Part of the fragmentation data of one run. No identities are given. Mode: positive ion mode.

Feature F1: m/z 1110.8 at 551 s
159.0|0.194 178.6|0.114 196.1|0.119 203.1|0.155 204.4|0.140 208.7|0.138 226.9|1.000 329.2|0.218 362.9|0.322 366.9|0.157 397.2|0.104 423.2|0.119 430.9|0.339 431.9|0.121 432.9|0.160 465.2|0.153 466.2|0.111 498.9|0.131 545.0|0.109 566.9|0.140 572.5|0.107 601.2|0.114 702.9|0.111 703.5|0.140 704.6|0.114 929.8|0.114 933.1|0.107 1025.9|0.104

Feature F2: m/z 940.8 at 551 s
65.6|0.169 79.8|0.283 128.4|0.169 159.0|0.321 161.5|0.232 207.8|0.186 213.7|0.215 227.0|0.818 242.9|0.181 277.2|0.219 319.2|0.194 329.2|0.405 330.3|0.181 352.8|0.177 352.9|0.173 363.9|0.173 366.9|0.207 423.9|0.169 430.9|0.599 465.2|1.000 465.3|0.186 466.2|0.169 566.9|0.207 669.2|0.274 669.2|0.198 723.8|0.173 881.8|0.173 940.8|0.253

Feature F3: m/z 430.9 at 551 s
58.9|0.125 66.0|0.183 91.0|0.154 91.3|0.086 91.7|0.043 94.6|0.140 113.1|0.104 158.0|0.097 159.0|1.000 159.2|0.079 161.2|0.147 183.0|0.147 184.9|0.269 227.0|0.409 279.1|0.165 301.8|0.115 311.3|0.125 312.3|0.075 373.2|0.133 378.9|0.093 429.3|0.111

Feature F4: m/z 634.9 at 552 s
52.5|0.114 65.2|0.114 66.0|0.117 82.9|0.114 91.0|0.106 94.9|0.124 123.1|0.148 126.7|0.122 136.4|0.109 136.8|0.130 159.0|0.819 161.0|0.132 226.9|1.000 228.0|0.106 229.0|0.117 283.3|0.140 329.2|0.127 362.9|0.202 363.9|0.127 366.9|0.106 389.8|0.150 430.9|0.130 430.9|0.106 439.4|0.114 569.4|0.124 583.6|0.132 631.5|0.111 632.6|0.127

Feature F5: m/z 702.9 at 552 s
46.4|0.068 46.8|0.076 51.9|0.071 55.8|0.070 80.1|0.076 125.2|0.073 159.0|0.533 160.0|0.075 226.0|0.098 227.0|1.000 228.0|0.075 230.9|0.078 277.2|0.076 295.1|0.070 307.1|0.078 329.2|0.068 362.9|0.075 430.9|0.091 432.0|0.098 491.2|0.075 620.7|0.103 621.4|0.071 633.5|0.068 670.4|0.070 670.5|0.121 687.2|0.086 688.5|0.084 702.6|0.071

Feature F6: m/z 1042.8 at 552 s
62.6|0.180 85.4|0.127 132.8|0.183 159.0|0.565 197.1|0.141 227.0|1.000 228.0|0.255 238.9|0.137 280.1|0.137 294.9|0.222 329.2|0.242 362.9|0.579 363.9|0.127 430.9|0.425 432.9|0.203 465.2|0.248 466.2|0.134 544.4|0.141 566.9|0.170 566.9|0.173 634.9|0.216 759.7|0.141 770.8|0.134 839.6|0.170 843.7|0.203 849.0|0.186 952.1|0.144 1002.9|0.173

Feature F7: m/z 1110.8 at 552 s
121.9|0.148 124.2|0.183 159.0|0.134 168.6|0.137 171.0|0.166 226.9|1.000 250.9|0.137 298.9|0.190 329.2|0.303 330.3|0.373 330.3|0.166 362.9|0.859 363.0|0.158 397.3|0.176 430.9|0.370 431.0|0.190 448.9|0.137 465.2|0.166 498.9|0.356 513.5|0.176 566.9|0.260 601.2|0.275 697.6|0.158 702.9|0.162 880.4|0.137 976.6|0.183 1007.7|0.162 1110.8|0.151

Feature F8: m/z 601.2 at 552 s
123.1|0.213 144.7|0.229 159.0|0.552 161.0|0.219 192.4|0.235 226.9|1.000 227.9|0.224 230.9|0.290 231.0|0.257 272.2|0.273 279.2|0.246 298.9|0.219 305.2|0.219 329.2|0.639 339.1|0.262 362.9|0.246 397.2|0.202 398.2|0.213 399.2|0.229 413.2|0.202 434.9|0.312 456.9|0.251 457.1|0.284 458.8|0.229 566.2|0.251 569.4|0.279 569.4|0.273 601.1|0.366

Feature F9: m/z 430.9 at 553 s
66.6|0.333 78.9|0.363 82.1|0.304 91.0|0.326 119.4|0.237 142.9|0.259 157.1|0.074 159.0|1.000 160.0|0.304 161.0|0.415 175.1|0.385 184.9|0.207 226.9|0.533 306.3|0.363 373.3|0.341 414.2|0.378 415.0|0.156

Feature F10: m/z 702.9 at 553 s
50.5|0.052 76.0|0.079 83.9|0.072 105.5|0.080 108.1|0.071 159.0|0.457 211.8|0.064 225.0|0.059 227.0|1.000 228.0|0.059 229.0|0.091 264.8|0.064 294.4|0.055 329.3|0.057 362.9|0.092 366.9|0.053 401.2|0.060 457.2|0.068 477.2|0.061 559.4|0.063 567.4|0.055 657.8|0.081 670.9|0.077 671.4|0.080 681.3|0.053 699.4|0.067 699.5|0.107 700.5|0.077

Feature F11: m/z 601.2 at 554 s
113.8|0.400 144.7|0.409 159.0|0.374 160.0|0.417 166.2|0.270 227.0|0.365 230.9|0.365 257.1|0.296 263.1|0.391 276.9|0.339 303.2|0.313 329.2|1.000 329.3|0.348 331.2|0.339 336.9|0.339 342.2|0.322 359.2|0.287 397.2|0.304 401.3|0.469 458.4|0.287 489.8|0.287 500.2|0.287 518.4|0.365 558.4|0.417 598.5|0.278 599.5|0.278 599.5|0.287 601.3|0.522

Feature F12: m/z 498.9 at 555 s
66.7|0.271 91.0|0.494 101.1|0.385 120.1|0.048 122.4|0.247 127.2|0.048 159.0|1.000 159.3|0.277 161.1|0.060 162.9|0.193 225.1|0.265 227.0|0.494 228.0|0.241 232.9|0.193 237.1|0.235 245.9|0.313 289.1|0.217 300.9|0.235 324.8|0.223 342.8|0.169 362.9|0.235 443.4|0.283 496.3|0.253

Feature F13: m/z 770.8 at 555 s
49.9|0.113 63.2|0.116 77.1|0.113 97.1|0.129 135.1|0.119 158.8|0.223 159.0|0.771 165.2|0.138 189.1|0.116 203.5|0.119 222.0|0.154 226.9|1.000 227.9|0.270 267.2|0.151 291.6|0.116 294.9|0.125 298.9|0.113 308.2|0.166 310.2|0.182 349.8|0.129 362.9|0.144 363.0|0.141 399.2|0.113 413.4|0.113 430.9|0.129 604.8|0.116 612.9|0.132 726.4|0.132

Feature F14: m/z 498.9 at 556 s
59.7|0.321 101.9|0.080 115.8|0.251 133.0|0.219 140.1|0.193 143.0|0.219 143.1|0.198 147.0|0.332 159.0|1.000 159.0|0.332 160.0|0.273 203.1|0.187 210.9|0.182 227.0|0.262 234.9|0.225 242.9|0.235 257.9|0.187 274.9|0.219 279.2|0.080 309.2|0.225 329.2|0.225 344.8|0.134 350.2|0.235 391.1|0.219

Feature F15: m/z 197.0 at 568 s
71.2|0.324 89.5|0.459 97.0|0.459 107.0|0.342 116.9|0.469 121.0|0.766 122.9|0.757 123.5|0.396 123.9|0.541 129.3|0.333 134.9|0.441 139.0|0.360 139.4|0.478 140.0|0.414 140.9|0.469 152.6|0.414 157.0|0.883 157.0|0.360 158.0|0.406 158.9|0.369 159.0|0.432 165.5|0.406 175.0|0.694 175.0|1.000 184.9|0.360 186.9|0.459 194.4|0.360 194.9|0.333

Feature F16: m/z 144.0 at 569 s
92.5|0.367 104.0|0.389 106.0|0.622 116.9|0.300 122.0|1.000 132.0|0.411

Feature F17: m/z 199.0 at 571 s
61.6|0.405 66.5|0.405 98.8|0.331 107.0|0.364 111.0|0.347 114.0|0.347 117.9|0.446 120.9|0.827 123.0|0.446 132.0|0.364 136.0|0.339 139.0|0.512 139.8|0.372 141.0|0.802 142.0|0.430 146.0|0.331 157.0|0.735 159.0|0.314 163.0|0.479 164.0|0.479 168.9|0.322 175.0|1.000 176.0|0.744 177.0|0.322 177.0|0.380 178.9|0.388 188.5|0.504 191.9|0.347

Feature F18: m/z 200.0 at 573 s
62.3|0.333 79.8|0.350 107.0|0.455 114.0|0.439 117.0|0.333 121.0|0.342 122.8|0.585 123.0|0.350 125.0|0.374 129.0|0.374 134.9|0.471 135.9|0.350 139.0|0.821 141.0|0.374 151.0|0.358 157.0|1.000 159.0|0.463 160.0|0.406 162.0|0.333 168.9|0.350 169.0|0.350 173.5|0.496 173.9|0.561 175.0|0.780 177.0|0.423 180.0|0.488 185.9|0.382 193.0|0.366

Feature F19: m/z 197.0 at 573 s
71.8|0.417 92.7|0.435 97.1|0.343 105.0|0.315 107.0|0.463 109.4|0.454 115.9|0.565 116.9|0.398 117.0|0.509 121.0|0.519 121.9|0.361 122.9|0.333 133.0|0.370 134.9|0.463 139.0|1.000 141.0|0.333 148.9|0.370 151.4|0.361 153.5|0.380 157.0|0.463 157.5|0.389 159.0|0.778 175.0|0.954 176.0|0.389 177.0|0.398 188.0|0.389 193.0|0.315 194.9|0.315

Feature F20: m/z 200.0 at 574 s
51.4|0.370 84.6|0.362 102.4|0.449 103.4|0.378 117.0|0.512 122.9|0.417 123.0|0.370 131.0|0.394 134.9|0.590 137.4|0.575 139.0|0.622 140.0|0.543 141.0|0.882 149.7|0.465 157.0|0.583 157.0|0.472 158.0|0.346 159.0|1.000 160.0|0.370 168.9|0.425 171.0|0.488 171.9|0.449 175.0|0.803 175.0|0.362 177.0|0.402 183.9|0.543 188.0|0.339 195.0|0.378

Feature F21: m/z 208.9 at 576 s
54.6|0.330 82.4|0.370 104.7|0.490 121.0|0.330 123.0|0.490 124.0|0.450 128.9|0.540 134.9|0.490 138.4|0.400 139.0|1.000 139.9|0.530 150.9|0.340 157.0|0.460 158.9|0.460 159.0|0.360 160.4|0.560 160.9|0.340 162.0|0.600 168.0|0.390 168.9|0.400 175.0|0.610 180.0|0.630 193.0|0.300 198.9|0.410 203.9|0.350 204.0|0.510 206.0|0.310 208.9|0.270

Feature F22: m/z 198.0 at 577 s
66.8|0.245 68.6|0.329 72.7|0.258 79.5|0.240 82.8|0.270 96.9|0.263 117.9|0.245 121.0|1.000 122.0|0.335 122.9|0.275 134.9|0.222 135.0|0.251 139.0|0.575 140.0|0.281 141.0|0.575 149.9|0.240 151.0|0.245 151.4|0.359 156.7|0.317 157.0|0.425 158.0|0.258 160.0|0.258 168.9|0.275 175.0|0.743 177.0|0.772 180.0|0.329 193.0|0.497 194.9|0.240

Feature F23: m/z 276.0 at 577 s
60.5|0.255 129.6|0.290 135.7|0.225 149.9|0.216 165.9|0.216 167.9|0.532 168.9|0.268 178.9|0.247 182.6|0.225 183.9|0.346 184.9|0.251 185.9|0.364 186.9|0.221 193.9|0.372 198.9|0.680 199.0|0.203 199.4|0.225 201.9|0.286 216.9|0.493 221.9|0.221 225.9|0.212 228.9|0.225 235.0|1.000 236.0|0.225 239.9|0.242 246.4|0.312 248.4|0.255 253.9|0.225

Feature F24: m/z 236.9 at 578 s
68.1|0.330 93.5|0.514 95.0|0.395 116.9|0.330 132.9|0.385 133.9|0.404 148.9|0.349 150.9|0.542 160.9|0.413 166.9|0.459 167.9|1.000 168.9|0.734 177.9|0.514 178.9|0.293 184.0|0.404 185.9|0.275 190.9|0.440 195.0|0.330 198.9|0.330 200.9|0.376 201.9|0.486 216.9|0.312 218.9|0.358 222.9|0.468 226.9|0.422 234.9|0.413 237.0|0.330 237.0|0.495

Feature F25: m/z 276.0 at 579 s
59.3|0.318 85.0|0.274 104.4|0.262 132.5|0.291 146.5|0.391 161.9|0.279 162.9|0.285 167.9|0.419 168.9|0.475 180.9|0.452 181.9|0.274 183.9|0.648 185.9|0.291 186.9|0.480 195.9|0.492 198.9|0.604 199.9|0.430 201.9|0.475 206.9|0.274 207.5|0.274 216.9|0.469 217.4|0.335 217.9|0.665 218.9|0.346 228.9|0.307 235.0|1.000 250.9|0.274 253.0|0.536

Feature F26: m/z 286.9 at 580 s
68.4|0.117 76.7|0.447 111.9|0.415 154.0|0.234 157.0|0.223 177.0|0.213 190.9|0.511 198.9|0.404 207.9|0.287 216.9|0.894 217.0|0.266 224.9|0.426 227.9|0.415 234.9|0.383 236.9|0.511 237.9|0.500 244.9|0.542 253.9|0.202 259.9|0.468 260.9|0.351 261.4|0.649 263.0|0.372 263.9|1.000 282.9|0.553

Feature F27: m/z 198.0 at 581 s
54.7|0.116 86.6|0.156 113.7|0.210 114.9|0.174 115.0|0.203 117.0|0.123 121.0|0.232 122.0|0.145 122.9|0.141 134.9|0.167 135.9|0.138 137.2|0.123 139.0|0.348 141.0|0.304 153.0|0.239 153.0|0.192 157.0|0.587 158.0|0.167 159.0|0.181 162.9|0.174 165.7|0.207 168.6|0.138 173.0|0.156 175.0|1.000 176.0|0.174 177.0|0.192 194.0|0.152 195.0|0.268

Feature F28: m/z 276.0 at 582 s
63.6|0.206 78.8|0.177 105.8|0.206 112.9|0.162 116.9|0.158 134.9|0.191 160.9|0.235 164.9|0.162 165.9|0.349 167.9|0.298 168.9|0.261 180.9|0.210 183.9|0.195 185.9|0.474 186.9|0.188 195.9|0.272 198.9|0.555 201.4|0.232 203.9|0.169 204.9|0.158 208.9|0.320 211.9|0.173 213.9|0.294 216.9|0.860 217.0|0.169 235.0|1.000 235.0|0.261 237.4|0.224

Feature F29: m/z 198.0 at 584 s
50.1|0.144 68.1|0.141 71.4|0.180 102.2|0.167 105.6|0.137 116.9|0.147 118.9|0.167 121.0|0.526 121.9|0.144 123.0|0.235 123.4|0.144 128.9|0.190 131.7|0.137 134.2|0.199 134.9|0.137 139.0|0.327 139.9|0.141 141.0|0.137 150.6|0.163 156.9|0.170 157.0|0.346 158.0|0.291 159.0|0.232 160.0|0.147 162.9|0.150 166.9|0.154 175.0|1.000 177.0|0.484

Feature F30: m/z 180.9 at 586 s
67.9|0.420 88.6|0.393 98.0|0.357 114.0|0.402 117.9|0.393 120.9|0.393 121.0|1.000 131.5|0.250 134.9|0.464 138.9|0.366 145.5|0.322 146.0|0.438 150.9|0.322 152.7|0.232 153.0|0.982 165.9|0.357 167.9|0.339 172.0|0.464

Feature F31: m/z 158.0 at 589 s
48.4|0.437 54.3|0.336 89.0|0.437 107.0|1.000 116.9|0.420 120.9|0.386 123.0|0.370 125.0|0.403 125.5|0.286 126.6|0.076 134.0|0.613 134.9|0.386 135.0|0.571 138.9|0.437 139.0|0.437 143.0|0.101 157.9|0.420

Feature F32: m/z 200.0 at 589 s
57.7|0.234 81.5|0.245 85.6|0.251 93.5|0.329 107.0|0.216 114.8|0.245 117.9|0.263 121.0|0.527 122.9|1.000 134.9|0.281 135.0|0.222 138.0|0.305 139.0|0.533 141.0|0.527 142.0|0.281 150.4|0.263 152.9|0.240 154.0|0.270 154.8|0.287 157.0|0.952 158.0|0.281 159.0|0.785 160.8|0.240 166.9|0.240 175.0|0.293 177.0|0.916 195.0|0.240 196.9|0.245

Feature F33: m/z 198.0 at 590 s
46.6|0.234 50.0|0.164 51.2|0.168 62.0|0.257 65.9|0.181 89.9|0.164 107.0|0.195 116.9|0.173 121.0|1.000 122.9|0.279 125.0|0.173 134.9|0.186 138.9|0.199 139.0|0.792 140.0|0.323 141.0|0.327 142.0|0.195 146.9|0.230 157.0|0.367 157.0|0.584 158.0|0.173 159.0|0.354 161.0|0.217 175.0|0.876 177.0|0.580 178.5|0.230 193.0|0.221 195.0|0.173

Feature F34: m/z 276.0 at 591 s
54.7|0.208 106.0|0.237 123.0|0.224 134.9|0.375 142.9|0.208 165.9|0.326 167.9|0.310 168.9|0.367 171.0|0.188 178.9|0.351 183.9|0.318 184.9|0.298 185.1|0.196 185.6|0.224 195.9|0.326 198.9|0.547 200.9|0.204 203.0|0.233 216.9|0.392 217.0|0.188 218.9|0.380 225.5|0.220 233.3|0.204 235.0|1.000 236.0|0.310 237.0|0.208 260.9|0.220 269.9|0.200

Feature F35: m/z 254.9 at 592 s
87.4|0.350 120.9|0.364 132.9|0.322 148.9|0.314 149.9|0.329 167.9|0.628 177.9|0.314 178.9|0.443 180.9|0.329 183.9|0.386 186.9|0.414 189.9|0.329 198.9|0.500 199.9|1.000 201.0|0.386 201.9|0.336 203.9|0.329 208.9|0.307 213.1|0.314 214.9|0.336 216.9|0.971 217.9|0.493 224.5|0.336 230.9|0.357 234.9|0.993 235.3|0.314 236.9|0.379 254.9|0.350

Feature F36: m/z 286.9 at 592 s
77.4|0.179 101.3|0.276 110.6|0.203 131.0|0.276 147.4|0.276 148.0|0.463 172.1|0.390 174.4|0.325 180.9|0.398 190.4|0.366 210.9|0.309 216.9|0.398 219.0|0.179 225.9|0.106 226.9|0.439 227.9|0.398 234.9|1.000 237.9|0.244 238.9|0.252 242.9|0.366 244.9|0.342 245.9|0.252 245.9|0.301 246.9|0.325 260.9|0.480 261.9|0.423 262.4|0.268 274.9|0.317

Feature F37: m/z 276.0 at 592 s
63.8|0.231 66.9|0.322 121.9|0.211 133.9|0.292 134.9|0.221 165.9|0.296 165.9|0.216 166.9|0.226 167.9|0.246 177.9|0.251 183.9|0.613 195.9|0.271 198.4|0.327 198.9|0.814 203.9|0.292 204.9|0.296 213.9|0.317 216.9|1.000 217.9|0.246 224.0|0.246 234.4|0.221 234.5|0.337 235.0|0.789 236.0|0.342 243.9|0.292 253.0|0.292 253.0|0.236 254.0|0.281

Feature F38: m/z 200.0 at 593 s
51.2|0.377 52.5|0.469 76.9|0.431 101.9|0.346 107.0|0.346 114.7|0.385 120.9|0.369 121.0|0.946 122.0|0.477 122.9|0.569 127.0|0.446 134.9|0.362 139.0|0.423 140.0|0.369 141.0|0.954 147.0|0.408 155.0|0.346 157.0|1.000 158.0|0.385 159.0|0.754 163.8|0.369 168.9|0.323 171.0|0.354 175.0|0.846 176.0|0.615 176.0|0.438 178.0|0.408 194.9|0.477

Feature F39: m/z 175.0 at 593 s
93.9|0.264 96.5|0.203 98.0|0.319 121.0|0.564 126.1|0.055 139.0|0.215 140.5|0.086 141.0|0.325 143.0|0.178 155.0|0.282 157.0|1.000 157.0|0.074 159.1|0.270 174.6|0.270 175.0|0.429

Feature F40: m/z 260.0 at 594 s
88.0|0.379 93.1|0.396 102.8|0.517 132.1|0.466 160.9|0.396 170.0|0.396 170.9|0.388 181.4|0.466 182.6|0.405 183.9|0.414 198.9|0.396 198.9|0.715 199.4|0.483 201.9|0.396 202.9|0.396 208.9|0.474 211.9|0.414 211.9|0.414 212.9|0.422 218.9|0.440 234.8|0.396 234.9|0.776 236.9|1.000 237.9|0.448 253.0|0.715 255.0|0.379 255.0|0.440 258.0|0.405

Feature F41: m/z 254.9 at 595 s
48.3|0.284 61.0|0.284 80.4|0.307 101.9|0.284 133.9|0.290 150.9|0.278 162.8|0.335 167.9|0.386 168.9|0.318 181.9|0.438 183.9|0.659 188.0|0.330 193.9|0.386 198.9|0.545 199.0|0.415 199.4|0.318 200.9|0.352 208.4|0.307 208.9|0.347 214.9|0.381 216.9|0.528 219.0|0.335 219.4|0.295 234.9|0.295 235.0|1.000 240.8|0.369 252.9|0.375 253.0|0.301

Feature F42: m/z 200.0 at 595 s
82.1|0.271 107.0|0.352 109.9|0.315 116.0|0.340 116.2|0.340 121.0|0.296 123.0|1.000 124.9|0.389 129.0|0.340 134.9|0.315 136.9|0.321 138.9|0.271 139.0|0.771 141.0|0.438 142.5|0.309 143.0|0.296 157.0|0.741 158.0|0.352 159.0|0.494 160.0|0.309 160.9|0.302 168.9|0.321 169.0|0.352 175.0|0.698 176.0|0.605 179.9|0.315 194.9|0.444 195.0|0.444

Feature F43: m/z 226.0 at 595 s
86.2|0.261 96.0|0.255 99.0|0.274 104.1|0.242 105.0|0.293 112.0|0.338 117.9|0.217 121.0|0.274 132.9|0.242 138.4|0.299 139.0|0.987 141.0|0.452 144.9|0.395 145.9|0.299 148.9|0.236 153.9|0.268 155.5|0.287 157.0|1.000 158.9|0.401 163.9|0.248 164.9|0.306 167.0|0.503 169.4|0.293 172.8|0.299 175.0|0.299 185.0|0.605 193.0|0.376 201.9|0.331

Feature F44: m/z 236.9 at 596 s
45.2|0.247 99.7|0.302 112.9|0.352 123.0|0.284 142.0|0.241 149.9|0.278 157.0|0.235 162.0|0.290 165.9|0.327 165.9|0.309 167.9|0.265 168.9|1.000 169.9|0.284 180.9|0.543 181.9|0.284 183.9|0.426 184.9|0.241 185.0|0.376 193.0|0.296 197.9|0.259 199.4|0.346 199.9|0.278 199.9|0.241 215.1|0.265 216.9|0.352 234.9|0.574 236.9|0.253 236.9|0.241

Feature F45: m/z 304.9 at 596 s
58.7|0.197 61.5|0.212 75.3|0.172 119.0|0.182 137.0|0.273 140.9|0.263 147.5|0.202 169.6|0.222 194.9|0.278 195.4|0.182 209.9|0.843 224.9|0.242 225.9|0.217 226.7|0.212 227.9|0.642 227.9|0.217 228.9|0.288 231.4|0.207 237.9|0.601 238.9|0.258 239.4|0.187 243.9|0.177 245.9|0.414 261.9|0.197 262.9|0.217 263.9|1.000 265.9|0.177 271.0|0.217

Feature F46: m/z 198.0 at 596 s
50.5|0.137 91.2|0.181 101.1|0.148 104.6|0.152 107.0|0.152 119.1|0.206 120.9|0.350 121.9|0.227 123.0|0.350 128.9|0.144 134.9|0.336 139.0|0.368 141.0|0.173 146.0|0.235 151.0|0.181 152.9|0.184 157.0|0.336 158.0|0.195 158.0|0.170 158.5|0.191 159.0|0.549 164.0|0.159 168.9|0.141 173.9|0.152 175.0|1.000 175.0|0.238 176.0|0.209 195.0|0.162

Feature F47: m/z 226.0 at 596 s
49.2|0.313 60.9|0.373 63.6|0.321 86.0|0.358 98.0|0.410 98.9|0.299 115.9|0.284 116.1|0.388 121.0|0.381 126.2|0.313 139.0|0.463 141.0|0.291 142.0|0.299 142.9|0.455 149.0|0.343 158.0|0.373 164.4|0.366 167.0|0.754 169.0|0.313 169.9|0.425 175.0|1.000 175.0|0.328 176.9|0.358 178.9|0.291 183.9|0.313 185.0|0.425 187.5|0.388 207.1|0.299

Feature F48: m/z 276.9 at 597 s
62.7|0.206 71.8|0.292 116.2|0.209 116.9|0.198 134.9|0.225 140.9|0.186 142.2|0.206 153.7|0.209 158.9|0.233 167.9|0.217 168.9|0.233 170.0|0.186 182.9|0.198 183.9|0.340 183.9|0.372 185.9|0.198 198.9|0.838 199.0|0.182 199.4|0.194 201.9|0.198 205.9|0.237 216.9|0.482 234.9|1.000 236.0|0.462 236.9|0.229 253.0|0.241 255.0|0.233 270.9|0.237

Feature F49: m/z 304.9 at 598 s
102.0|0.130 106.9|0.078 112.5|0.156 155.4|0.199 209.4|0.273 209.9|0.273 227.9|0.606 230.7|0.125 234.9|0.234 234.9|0.182 236.9|0.147 237.1|0.169 237.4|0.281 237.9|0.281 238.1|0.130 242.9|0.169 245.9|1.000 247.9|0.117 251.0|0.134 255.9|0.156 255.9|0.130 261.9|0.108 263.9|0.537 264.9|0.182 265.9|0.165 265.9|0.125 276.9|0.143 291.4|0.139

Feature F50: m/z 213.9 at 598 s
51.0|0.384 61.8|0.434 85.5|0.374 89.3|0.404 105.0|0.465 107.0|0.404 121.0|0.424 123.0|0.444 132.9|0.535 134.0|0.626 134.5|0.384 139.0|1.000 143.0|0.414 143.5|0.626 147.9|0.404 157.0|0.424 157.9|0.374 159.4|0.565 165.0|0.475 169.5|0.394 173.9|0.545 185.0|0.556 185.9|0.485 186.4|0.565 188.9|0.596 191.9|0.455 200.9|0.545 204.0|0.414

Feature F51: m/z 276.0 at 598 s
49.6|0.207 109.2|0.221 118.8|0.240 125.6|0.308 134.9|0.221 158.9|0.226 160.9|0.245 165.9|0.212 167.9|0.336 168.9|0.562 175.0|0.250 177.9|0.212 195.9|0.341 198.9|0.678 199.9|0.245 200.9|0.207 204.3|0.231 208.9|0.231 213.9|0.212 216.9|0.711 217.0|0.207 221.4|0.207 226.9|0.260 229.9|0.226 234.9|1.000 235.9|0.212 235.9|0.236 253.0|0.409

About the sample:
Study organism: Actinomyces
Acquired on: maXis
Project: ICBG Stuffs Upload
Keywords: proteomics
